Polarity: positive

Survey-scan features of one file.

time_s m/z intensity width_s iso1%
16 305.151 1.0e5 2 10
16 295.121 9.2e4 2 10
16 259.143 5.9e4 2 -
16 139.988 4.4e4 2 -
16 301.115 2.4e4 1 -
16 322.141 2.4e4 2 -
16 261.140 1.9e4 2 15
16 257.128 1.9e4 2 9
16 303.111 1.8e4 2 -
16 203.223 3.4e5 2 9
17 129.139 8.3e4 3 7
17 265.146 4.6e4 3 9
17 112.113 5.2e4 3 7
18 215.224 3.8e4 3 12
18 146.165 3.4e4 3 8
18 273.955 3.9e4 17 -
18 128.021 2.3e5 2 -
18 245.234 1.3e5 2 12
18 110.008 1.2e5 2 12
18 242.002 1.1e5 1 27
18 257.979 7.2e4 2 -
18 187.057 7.0e4 2 15
18 123.041 6.5e4 2 -
18 260.010 4.6e4 1 -
18 301.039 4.5e4 1 30
18 223.990 3.1e4 2 -
18 169.046 2.4e4 2 16
18 198.941 2.4e4 2 17
18 141.051 2.2e4 2 -
19 239.969 2.9e4 2 -
19 151.036 1.6e4 2 18
19 130.086 5.6e4 1 7
19 147.113 1.8e4 1 -
19 288.923 6.3e4 1 -
19 236.073 4.2e4 2 18
20 191.077 5.9e4 1 6
20 304.897 4.6e4 1 -
20 207.051 3.7e4 1 -
20 343.028 3.4e4 2 -
20 327.053 2.9e4 1 -
20 424.898 2.3e4 1 -
20 320.871 2.2e4 2 -
20 440.871 2.1e4 1 -
20 546.990 1.9e4 1 -
20 242.926 2.0e5 1 -
20 462.866 1.7e5 1 5
20 446.889 1.6e5 1 5
20 378.904 1.1e5 1 4
20 394.878 1.1e5 2 -
20 598.841 8.2e4 1 -
20 122.924 8.2e4 2 -
20 158.965 7.7e4 1 -
20 582.868 7.7e4 1 6
20 430.917 7.7e4 1 -
20 734.816 7.5e4 1 9
20 530.854 7.5e4 1 -
20 666.827 6.5e4 1 -
20 718.840 6.3e4 1 7
20 802.803 6.1e4 1 10
20 650.855 6.1e4 1 7
20 174.938 5.4e4 1 -
20 362.929 5.0e4 1 -
20 546.827 4.4e4 2 6
20 750.787 4.3e4 1 -
20 870.792 4.3e4 1 -
20 786.829 4.3e4 1 9
20 614.816 4.2e4 1 -
20 818.778 4.1e4 1 -
20 682.803 3.8e4 1 -
20 886.765 3.3e4 1 18
20 498.904 3.0e4 1 -
20 566.894 3.0e4 1 -
20 854.818 3.0e4 1 -
20 938.780 2.5e4 1 -
20 634.881 2.4e4 1 -
20 326.889 2.4e4 2 -
20 106.950 2.3e4 2 -
20 702.867 2.2e4 1 -
20 260.899 1.8e4 1 -
20 310.915 1.7e4 1 -
20 834.752 1.6e4 1 -
20 922.805 1.6e4 1 -
20 478.838 8.7e4 2 -
20 190.913 4.3e4 2 -
20 410.850 4.1e4 2 -
20 219.083 2.4e4 1 -
20 206.886 2.2e4 2 -
20 494.813 1.9e4 1 -
20 766.763 1.7e4 1 -
21 223.947 1.8e4 1 -
21 296.069 6.2e4 1 -
21 201.935 3.6e4 1 -
21 185.960 3.1e4 2 -
21 191.041 2.5e4 1 -
21 207.016 2.3e4 1 -
21 104.108 6.4e5 3 4
21 203.054 3.9e5 2 4
21 175.119 2.1e5 2 6
21 169.986 7.3e4 2 2
21 280.095 3.3e4 2 -
21 206.056 3.2e4 1 -
21 316.984 3.2e4 2 -
21 332.959 2.7e4 1 -
21 222.031 2.3e4 1 -
21 463.982 1.7e4 1 -
22 184.074 2.3e5 1 4
22 130.050 6.8e4 2 5
22 162.115 2.9e5 2 6
22 219.050 1.8e5 2 5
22 126.022 3.9e4 2 -
22 381.082 2.8e4 2 13
22 148.060 1.9e4 2 -
22 98.985 9.1e4 2 -
22 365.107 8.7e4 2 9
22 118.086 4.4e4 2 5
22 241.032 1.9e4 2 -
22 112.999 1.8e4 2 -
23 287.246 2.2e5 2 13
23 132.077 2.1e5 2 4
23 527.162 1.1e5 2 14
23 427.099 6.9e4 2 13
23 257.236 4.9e4 2 -
23 449.081 3.2e4 2 14
23 543.135 3.0e4 2 16
23 332.097 2.4e4 2 10
23 146.117 1.8e4 1 -
23 134.119 7.4e4 3 6
23 116.071 4.2e4 2 5
23 689.214 4.1e4 2 20
23 247.044 3.0e4 3 -
24 160.134 8.1e4 1 7
24 204.125 8.8e5 2 7
25 177.957 5.1e4 8 -
26 236.073 2.1e4 7 -
31 143.997 1.2e5 7 3
31 84.960 7.7e5 1 -
31 97.991 6.5e4 4 -
31 215.922 2.9e4 1 -
31 316.055 2.9e4 1 -
31 88.954 2.1e4 1 -
32 266.073 1.7e4 2 -
33 261.057 2.6e4 3 -
33 174.992 1.1e5 2 3
33 219.017 8.6e4 2 -
33 188.021 4.3e4 2 5
33 346.996 2.1e4 2 -
33 170.012 2.0e4 2 -
33 237.027 1.9e4 2 -
33 110.009 1.6e4 10 -
34 169.034 5.2e4 2 -
34 113.963 2.3e4 213 6
34 128.951 1.6e4 211 -
34 204.123 1.0e6 2 7
34 123.055 1.8e5 2 5
34 134.116 4.0e4 2 6
35 277.021 2.4e4 2 -
35 133.031 2.7e4 2 -
35 335.027 1.7e5 2 8
35 317.017 1.6e5 2 8
35 521.012 5.5e4 2 13
35 372.974 2.3e4 3 -
35 301.040 2.1e4 2 21
35 299.006 1.9e4 2 14
35 171.025 1.7e4 3 -
36 137.047 2.0e6 3 5
36 323.028 5.4e4 2 -
36 228.016 3.8e4 4 6
36 140.986 3.1e4 3 -
36 277.025 2.4e4 3 -
36 168.017 2.4e4 2 13
36 305.018 2.2e4 2 -
36 137.317 2.1e4 2 -
36 186.990 1.7e4 3 -
36 182.012 1.6e4 3 -
36 509.015 1.6e4 2 14
36 505.034 1.6e4 2 22
36 159.027 1.5e5 3 6
36 246.026 4.5e4 4 -
36 119.034 3.0e4 2 -
36 220.999 2.7e4 3 6
41 153.041 8.7e4 3 5
44 141.957 2.0e4 101 -
46 203.034 1.7e4 11 -
46 202.180 8.1e4 5 11
50 203.007 2.0e4 3 -
50 181.025 1.6e4 4 -
51 261.057 3.2e4 7 -
51 329.028 2.9e4 5 11
51 267.059 3.3e4 3 10
52 123.042 2.4e4 5 -
52 136.075 4.4e4 4 -
52 165.054 3.6e4 4 9
52 182.081 3.2e4 4 10
55 189.007 3.4e4 3 10
55 158.027 2.3e4 203 -
57 248.149 2.8e4 6 11
61 216.053 2.2e4 3 -
61 132.100 1.8e4 3 7
61 214.919 8.8e5 2 -
61 84.960 8.4e5 1 -
61 474.837 1.9e5 2 -
61 344.878 1.6e5 1 -
61 238.886 9.9e4 3 -
61 232.929 9.7e4 1 -
61 298.044 8.8e4 2 13
61 97.991 7.2e4 1 -
61 279.095 5.7e4 1 17
61 362.889 2.7e4 1 -
61 88.953 2.3e4 1 -
63 307.083 5.8e4 4 25
63 326.057 2.6e4 4 26
75 268.103 8.5e4 4 10
75 290.086 1.6e4 5 -
76 136.060 2.4e4 5 6
90 291.070 2.1e5 6 9
90 137.046 1.6e5 6 5
90 307.045 7.3e4 7 10
91 84.960 7.8e5 1 1
91 214.919 7.7e5 1 4
91 344.878 1.4e5 2 -
91 238.886 8.8e4 2 -
91 232.930 8.6e4 1 -
91 298.044 8.2e4 1 14
91 316.054 3.0e4 1 -
91 362.888 2.5e4 1 -
91 88.953 2.1e4 1 -
92 214.089 6.9e4 208 -
94 236.070 2.7e4 71 -
101 173.078 7.8e4 5 5
103 203.034 2.4e4 74 -
104 273.955 3.0e4 93 -
104 143.996 1.9e5 113 3
104 128.019 3.0e4 89 -
104 160.986 1.7e4 192 -
107 134.116 2.1e4 8 7
107 188.066 4.4e4 3 -
115 120.082 6.9e5 2 6
115 166.086 1.3e5 2 -
115 103.055 7.2e4 2 7
115 250.038 2.1e4 2 12
121 214.919 8.2e5 1 4
121 84.960 7.9e5 1 -
121 186.924 1.6e5 1 -
121 344.878 1.5e5 1 5
121 232.929 9.1e4 1 -
121 298.044 6.5e4 2 13
121 316.055 2.5e4 1 11
121 88.953 2.1e4 2 -
121 185.022 1.7e4 137 -
126 172.073 2.4e5 2 5
126 128.045 4.7e4 2 -
127 218.109 5.3e4 2 -
127 217.255 4.7e4 2 -
128 230.141 1.3e5 2 10
135 302.195 3.0e4 2 13
138 261.133 1.9e5 1 -
138 360.019 2.5e4 4 13
138 239.149 1.8e4 2 11
138 298.097 5.0e4 4 12
140 485.359 4.0e4 2 23
140 243.184 3.7e4 2 27
141 188.071 2.6e5 2 9
141 146.060 3.0e4 2 -
141 118.065 1.8e4 2 8
143 577.260 3.4e4 2 26
146 305.158 1.2e5 2 9
146 283.175 3.5e4 2 11
150 128.019 2.1e4 104 -
151 214.919 8.8e5 1 4
151 84.960 7.9e5 1 -
151 474.838 2.0e5 1 -
151 344.878 1.6e5 1 -
151 232.929 9.5e4 1 -
151 298.044 5.4e4 1 -
151 316.055 2.2e4 1 4
151 88.953 2.1e4 2 -
154 349.184 9.7e4 2 13
154 327.200 4.4e4 2 12
154 344.227 3.7e4 2 13
157 710.078 2.8e4 2 -
157 709.937 2.6e4 2 -
157 828.087 2.5e4 2 6
157 710.220 2.1e4 2 -
157 709.792 2.0e4 2 7
157 827.921 1.8e4 2 134
157 770.733 1.7e4 2 -
157 828.423 1.7e4 2 -
157 316.212 2.2e5 2 12
160 393.208 6.4e4 2 13
160 388.253 5.5e4 2 14
160 371.228 2.1e4 2 12
162 215.125 2.1e4 4 -
162 272.186 1.7e4 2 -
162 777.883 2.0e4 2 55
163 758.972 2.3e4 2 5
163 758.771 1.9e4 2 13
163 759.172 1.8e4 2 -
165 432.280 5.3e4 2 16
165 437.235 3.9e4 2 14
166 599.389 3.9e4 2 27
166 343.130 2.0e4 2 13
167 248.223 1.8e4 2 -
170 476.305 3.8e4 2 17
170 481.261 2.0e4 2 18
171 235.181 3.4e4 2 -
175 520.332 2.0e4 2 21
178 455.037 1.7e4 2 19
181 214.919 8.6e5 1 4
181 84.960 7.6e5 1 -
181 474.838 1.9e5 2 -
181 186.924 1.6e5 2 -
181 344.878 1.6e5 2 -
181 232.929 9.4e4 1 -
181 298.045 4.8e4 2 -
181 316.055 1.8e4 1 -
181 167.013 2.4e4 115 -
182 125.987 2.1e5 141 2
182 255.945 2.6e4 114 -
185 689.112 1.9e4 2 23
185 689.312 1.7e4 2 -
185 258.215 2.0e4 3 31
187 243.206 3.4e4 3 12
189 273.166 2.3e4 3 13
189 229.142 1.6e4 2 11
190 239.088 4.8e4 3 9
191 182.191 5.3e4 2 10
191 241.105 4.6e4 2 9
193 286.227 1.9e4 3 39
193 430.242 3.3e4 2 20
199 285.131 2.3e4 2 10
200 705.141 3.7e4 3 -
200 185.114 3.2e4 3 -
200 705.309 3.1e4 3 -
200 846.267 1.7e4 4 -
200 846.065 2.8e4 4 -
200 846.165 2.5e4 5 -
200 651.052 1.7e4 3 -
201 769.154 4.5e4 2 -
201 650.975 1.9e4 4 -
201 769.517 1.8e4 2 -
202 240.150 1.8e4 2 -
209 775.430 2.2e4 3 -
209 775.570 1.9e4 4 -
209 834.999 1.8e4 3 -
211 214.919 8.4e5 1 3
211 84.960 7.4e5 1 -
211 186.924 1.6e5 2 -
211 344.878 1.5e5 1 -
211 232.930 9.8e4 1 -
211 298.045 4.1e4 1 -
213 171.148 2.0e4 2 9
213 218.212 9.2e4 2 11
217 233.080 2.0e5 2 8
217 234.081 1.8e4 2 -
217 149.060 1.8e4 2 10
232 734.466 1.4e5 3 32
232 756.448 2.6e4 3 33
232 576.375 2.6e4 3 30
235 758.567 1.7e4 23 -
236 760.582 1.6e4 24 -
238 890.826 4.0e4 2 11
238 757.556 2.5e4 3 -
238 688.779 2.1e4 3 -
238 891.059 1.7e4 3 -
238 757.305 5.2e4 3 -
238 757.204 5.0e4 2 -
238 688.553 4.6e4 4 -
238 890.706 4.4e4 4 -
238 890.885 3.6e4 4 -
238 658.746 3.1e4 3 -
238 721.482 2.8e4 3 -
238 797.318 2.8e4 2 -
238 841.558 2.6e4 3 -
239 797.109 5.3e4 3 -
239 841.393 4.6e4 3 -
239 797.213 4.5e4 5 -
239 688.641 4.2e4 3 -
239 841.171 3.4e4 3 105
241 882.521 1.8e4 3 20
241 214.919 8.1e5 1 -
241 84.960 7.1e5 1 -
241 344.878 1.5e5 1 -
241 836.125 1.9e4 3 -
241 836.018 1.9e4 3 -
242 882.358 1.6e4 3 -
243 721.292 2.3e4 3 -
243 841.338 2.0e4 5 -
245 757.355 1.8e4 3 -
253 471.183 3.6e4 2 16
254 201.047 1.6e4 2 -
256 851.785 1.6e4 5 -
256 187.127 3.8e4 3 9
256 929.127 2.3e4 5 -
257 435.167 1.3e5 3 16
257 246.244 1.3e5 2 12
259 261.110 4.8e4 3 -
264 261.110 1.3e5 3 11
268 657.234 2.4e4 6 -
271 214.920 7.6e5 1 4
271 84.961 6.9e5 1 -
